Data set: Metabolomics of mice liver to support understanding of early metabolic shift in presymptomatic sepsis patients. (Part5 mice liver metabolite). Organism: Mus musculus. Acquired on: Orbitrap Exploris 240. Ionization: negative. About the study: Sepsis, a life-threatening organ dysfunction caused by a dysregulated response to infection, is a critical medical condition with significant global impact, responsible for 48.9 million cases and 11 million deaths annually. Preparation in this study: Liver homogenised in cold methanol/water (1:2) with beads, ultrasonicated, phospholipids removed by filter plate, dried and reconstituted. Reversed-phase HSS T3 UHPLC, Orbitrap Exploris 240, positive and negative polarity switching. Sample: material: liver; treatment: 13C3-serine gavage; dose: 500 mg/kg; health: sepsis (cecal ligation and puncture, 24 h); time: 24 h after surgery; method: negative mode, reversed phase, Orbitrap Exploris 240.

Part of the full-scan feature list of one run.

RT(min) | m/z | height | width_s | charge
6.95 | 888.005 | 1.5e5 | 3 | 2
6.95 | 164.035 | 1.2e5 | 3 | -
6.95 | 384.174 | 1.1e5 | 4 | -
6.95 | 876.463 | 9.1e4 | 3 | 2
6.95 | 660.843 | 8.9e4 | 3 | 2
6.95 | 839.924 | 8.2e4 | 3 | -
6.95 | 270.182 | 8.1e4 | 3 | -
6.95 | 225.161 | 6.6e4 | 3 | -
6.95 | 683.845 | 6.3e4 | 3 | -
6.95 | 807.452 | 5.4e4 | 3 | -
6.95 | 656.345 | 5.3e4 | 3 | -
6.96 | 429.236 | 3.2e5 | 3 | 1
6.96 | 202.108 | 2.4e5 | 3 | -
6.96 | 433.192 | 2.2e5 | 3 | -
6.96 | 715.400 | 2.1e5 | 3 | -
6.96 | 653.801 | 1.4e5 | 3 | 2
6.96 | 444.226 | 1.3e5 | 3 | -
6.96 | 332.162 | 7.6e4 | 5 | -
6.96 | 605.331 | 7.5e4 | 2 | -
6.96 | 427.256 | 6.7e4 | 3 | -
6.97 | 364.188 | 3.2e5 | 4 | 1
6.97 | 245.097 | 2.3e5 | 3 | -
6.97 | 435.225 | 2.2e5 | 3 | 1
6.97 | 513.305 | 2.2e5 | 3 | -
6.97 | 558.315 | 2.2e5 | 3 | -
6.97 | 391.199 | 1.9e5 | 3 | -
6.97 | 458.212 | 1.9e5 | 3 | -
6.97 | 459.283 | 1.8e5 | 3 | 1
6.97 | 527.271 | 1.7e5 | 7 | 1
6.97 | 549.218 | 1.5e5 | 3 | -
6.97 | 392.169 | 1.4e5 | 3 | -
6.97 | 512.309 | 1.4e5 | 3 | -
6.97 | 380.196 | 1.3e5 | 3 | -
6.97 | 362.209 | 1.2e5 | 3 | -
6.97 | 626.303 | 1.2e5 | 3 | -
6.97 | 449.256 | 1.2e5 | 4 | 1
6.97 | 481.231 | 1.1e5 | 2 | -
6.97 | 390.225 | 8.1e4 | 3 | -
6.97 | 758.384 | 7.2e4 | 3 | -
6.97 | 380.162 | 6.4e4 | 3 | -
